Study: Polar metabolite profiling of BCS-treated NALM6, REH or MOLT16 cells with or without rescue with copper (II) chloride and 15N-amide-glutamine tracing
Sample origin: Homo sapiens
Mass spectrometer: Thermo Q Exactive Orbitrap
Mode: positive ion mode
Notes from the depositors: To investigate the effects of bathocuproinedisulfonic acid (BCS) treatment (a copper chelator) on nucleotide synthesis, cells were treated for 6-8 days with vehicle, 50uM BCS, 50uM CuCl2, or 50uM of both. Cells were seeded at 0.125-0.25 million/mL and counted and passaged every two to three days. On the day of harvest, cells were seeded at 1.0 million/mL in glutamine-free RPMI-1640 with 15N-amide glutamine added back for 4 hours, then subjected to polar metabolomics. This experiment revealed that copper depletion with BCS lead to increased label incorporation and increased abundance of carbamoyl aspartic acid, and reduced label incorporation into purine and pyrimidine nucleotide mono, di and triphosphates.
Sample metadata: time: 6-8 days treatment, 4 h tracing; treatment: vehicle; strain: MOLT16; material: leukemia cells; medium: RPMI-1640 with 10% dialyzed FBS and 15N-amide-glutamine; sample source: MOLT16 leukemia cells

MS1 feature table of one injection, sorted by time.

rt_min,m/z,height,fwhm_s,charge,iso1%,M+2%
9.36,312.091,2.1e5,16,-,-,-
9.36,258.060,1.9e5,26,-,-,-
9.36,140.034,1.9e5,18,-,-,-
9.36,261.071,1.9e5,19,-,-,-
9.36,287.086,1.9e5,21,-,-,-
9.36,405.112,1.8e5,19,-,-,-
9.36,435.018,1.8e5,13,-,-,-
9.36,391.017,1.8e5,22,-,-,-
9.36,367.004,1.7e5,34,-,-,-
9.36,143.082,1.6e5,21,-,-,-
9.36,274.091,1.6e5,10,-,-,-
9.36,337.086,1.4e5,15,-,-,-
9.39,116.071,4.5e5,21,-,-,-
9.39,157.061,3.4e5,15,-,-,-
9.39,125.076,2.9e5,12,-,-,-
9.39,124.123,2.4e5,52,-,-,-
9.39,176.106,1.5e5,22,-,-,-
9.41,227.066,6.6e5,10,-,-,-
9.41,433.107,5.2e5,19,-,-,-
9.41,197.056,4.9e5,9,-,-,-
9.41,291.081,4.4e5,16,-,-,-
9.41,364.097,4.2e5,12,-,-,-
9.41,416.066,2.7e5,24,-,-,-
9.41,213.087,2.5e5,25,-,-,-
9.41,537.042,2.3e5,7,-,-,-
9.41,318.080,2.3e5,13,-,-,-
9.41,195.077,2.2e5,13,-,-,-
9.41,230.027,2.1e5,22,-,-,-
9.41,296.096,2.0e5,26,-,-,-
9.41,742.090,1.8e5,15,-,-,-
9.41,338.070,1.1e5,7,-,-,-
9.44,90.055,6.3e5,12,-,-,-
9.44,188.056,5.1e5,22,-,-,-
9.44,89.071,4.6e5,25,-,-,-
9.44,190.071,3.6e5,18,-,-,-
9.44,135.065,3.3e5,9,-,-,-
9.44,351.042,3.0e5,15,-,-,-
9.44,203.103,1.6e5,24,-,-,-
9.44,145.061,1.3e5,15,-,-,-
9.44,276.089,1.2e5,13,-,-,-
9.44,101.107,9.7e4,24,-,-,-
9.49,104.071,1.0e6,21,-,-,-
9.49,231.061,6.1e5,10,-,-,-
9.49,178.071,5.4e5,12,-,-,-
9.49,160.061,4.3e5,13,-,-,-
9.49,303.081,3.6e5,16,-,-,-
9.49,164.056,2.6e5,19,-,-,-
9.49,376.041,1.6e5,19,-,-,-
9.49,301.052,1.6e5,6,-,-,-
9.49,262.091,1.3e5,22,-,-,-
9.49,182.093,1.3e5,29,-,-,-
9.51,264.071,3.7e5,24,-,-,-
9.51,99.092,2.2e5,25,-,-,-
9.53,131.034,1.0e6,15,-,-,-
9.53,348.074,8.8e5,18,1,19,-
9.53,369.052,6.7e5,10,-,-,-
9.53,391.097,6.6e5,10,-,-,-
9.53,290.097,5.7e5,10,-,-,-
9.53,339.102,5.4e5,24,-,-,-
9.53,173.056,5.4e5,29,-,-,-
9.53,252.107,5.4e5,9,-,-,-
9.53,181.097,4.8e5,7,-,-,-
9.53,316.063,4.8e5,10,-,-,-
9.53,103.058,4.2e5,19,-,-,-
9.53,172.061,4.1e5,10,-,-,-
9.53,281.061,3.9e5,29,-,-,-
9.53,393.101,3.7e5,22,-,-,-
9.53,136.039,3.5e5,72,-,-,-
9.53,86.060,3.4e5,22,-,-,-
9.53,232.092,3.3e5,12,-,-,-
9.53,302.097,3.1e5,10,-,-,-
9.53,222.097,2.6e5,16,-,-,-
9.53,364.122,2.3e5,34,-,-,-
9.53,176.056,2.3e5,21,-,-,-
9.53,196.082,2.2e5,6,-,-,-
9.53,146.165,2.1e5,18,-,-,-
9.53,346.061,2.0e5,9,-,-,-
9.53,164.085,2.0e5,19,-,-,-
9.53,190.083,2.0e5,15,-,-,-
9.53,153.066,1.9e5,21,-,-,-
9.53,322.095,1.9e5,10,-,-,-
9.53,229.081,1.9e5,16,-,-,-
9.53,417.043,1.8e5,9,-,-,-
9.53,449.103,1.3e5,21,-,-,-
9.53,345.092,1.3e5,18,-,-,-
9.53,211.108,1.2e5,12,-,-,-
9.56,113.107,3.1e5,22,-,-,-
9.58,118.079,6.0e5,9,-,-,-
9.58,368.090,2.2e5,9,-,-,-
9.58,174.076,1.7e5,26,-,-,-
9.58,323.107,1.5e5,18,-,-,-
9.58,179.112,1.2e5,24,-,-,-
9.58,197.123,1.1e5,35,-,-,-
9.58,145.050,9.6e4,15,-,-,-
9.61,130.054,4.8e5,6,-,-,-
9.61,85.028,4.7e5,15,-,-,-
9.61,185.071,4.6e5,18,-,-,-
9.61,338.118,4.4e5,13,-,-,-
9.61,107.066,4.2e5,10,-,-,-
9.61,89.055,3.2e5,9,-,-,-
9.61,107.053,3.2e5,18,-,-,-
9.61,223.092,2.8e5,16,-,-,-
9.61,120.045,1.3e5,60,-,-,-
9.61,75.031,1.2e5,13,-,-,-
9.61,516.152,1.2e5,12,-,-,-
9.63,73.076,3.2e5,22,-,-,-
9.66,110.057,9.7e5,12,-,-,-
9.66,100.112,8.3e5,24,-,-,-
9.66,96.044,4.0e5,12,-,-,-
9.66,242.126,2.8e5,7,-,-,-
9.66,184.087,2.5e5,9,-,-,-
9.66,90.091,2.5e5,19,-,-,-
9.66,156.042,2.4e5,13,-,-,-
9.66,115.123,1.9e5,10,-,-,-
9.66,79.043,1.6e5,15,-,-,-
9.66,184.056,1.5e5,9,-,-,-
9.66,270.053,1.4e5,35,-,-,-
9.66,219.097,1.2e5,6,-,-,-
9.66,132.102,1.1e5,19,-,-,-
9.68,124.125,1.2e5,16,-,-,-
9.68,200.184,1.1e5,46,-,-,-
9.68,130.134,7.9e4,7,-,-,-
9.71,220.081,9.2e5,13,-,-,-
9.71,237.108,3.7e5,12,-,-,-
9.71,238.045,3.7e5,13,-,-,-
9.71,135.081,2.3e5,12,-,-,-
9.71,86.096,2.2e5,15,-,-,-
9.71,264.047,1.6e5,13,-,-,-
9.71,163.133,1.6e5,26,-,-,-
9.71,88.022,1.5e5,128,-,-,-
9.71,430.090,1.5e5,21,-,-,-
9.71,247.139,1.5e5,7,-,-,-
9.71,102.091,1.4e5,18,-,-,-
9.71,182.104,1.2e5,26,-,-,-
9.71,199.145,1.2e5,26,-,-,-
9.71,183.125,1.1e5,9,-,-,-
9.71,80.973,8.6e4,6,-,-,-
9.73,290.239,1.4e5,13,-,-,-
9.73,327.007,1.1e5,18,-,-,-
9.75,97.064,5.6e5,13,-,-,-
9.75,122.071,5.6e5,16,-,-,-
9.75,98.068,3.2e5,22,-,-,-
9.75,124.051,3.1e5,15,-,-,-
9.75,446.067,1.6e5,7,-,-,-
9.75,124.099,1.5e5,7,-,-,-
9.75,219.135,1.4e5,46,-,-,-
9.75,126.088,1.2e5,34,-,-,-
9.75,340.026,1.2e5,18,-,-,-
9.78,350.070,8.9e5,13,1,17,-
9.78,710.114,3.3e5,15,-,-,-
9.78,345.104,2.6e5,13,-,-,-
9.78,124.096,2.0e5,32,-,-,-
9.78,82.053,1.5e5,25,-,-,-
9.78,139.018,1.2e5,18,-,-,-
9.78,82.014,8.7e4,9,-,-,-
9.80,139.055,9.0e5,13,-,-,-
9.80,92.046,1.4e5,21,-,-,-
9.80,204.087,9.9e4,7,-,-,-
9.83,688.130,1.1e6,12,1,23,-
9.83,123.041,4.8e5,32,-,-,-
9.83,691.134,2.5e5,13,-,-,-
9.83,376.025,1.5e5,12,-,-,-
9.83,156.113,1.2e5,25,-,-,-
9.83,109.063,1.2e5,22,-,-,-
9.83,192.125,1.1e5,21,-,-,-
9.83,134.071,1.1e5,21,-,-,-
9.83,101.067,1.1e5,6,-,-,-
9.83,154.081,8.4e4,12,-,-,-
9.85,124.082,1.0e6,27,-,-,-
9.85,124.051,2.6e5,19,-,-,-
9.85,152.017,8.5e4,12,-,-,-
9.85,154.134,7.9e4,15,-,-,-
9.88,308.090,3.0e5,13,-,-,-
9.88,570.128,2.6e5,12,-,-,-
9.88,475.094,1.5e5,16,-,-,-
9.88,428.093,1.4e5,15,-,-,-
9.93,116.034,6.2e5,7,-,-,-
9.93,100.112,4.0e5,7,-,-,-
9.93,130.098,3.7e5,22,-,-,-
9.93,102.091,1.0e5,27,-,-,-
9.95,306.074,6.2e5,13,-,-,-
9.95,98.984,4.4e5,9,-,-,-
9.95,454.118,3.9e5,13,-,-,-
9.95,437.091,3.7e5,15,-,-,-
9.95,530.056,3.4e5,18,-,-,-
9.95,195.003,2.7e5,10,-,-,-
9.95,475.048,2.0e5,10,-,-,-
9.95,290.086,1.8e5,7,-,-,-
9.95,398.080,1.7e5,7,-,-,-
9.95,250.104,1.7e5,44,-,-,-
9.95,190.083,1.6e5,13,-,-,-
9.95,114.103,1.6e5,16,-,-,-
9.95,351.042,1.5e5,16,-,-,-
9.95,136.064,1.3e5,10,-,-,-
9.95,130.054,1.1e5,15,-,-,-
9.98,184.067,4.8e5,13,-,-,-
9.98,499.063,3.6e5,12,-,-,-
9.98,543.027,2.6e5,18,-,-,-
9.98,310.112,2.3e5,25,-,-,-
9.98,315.079,1.7e5,10,-,-,-
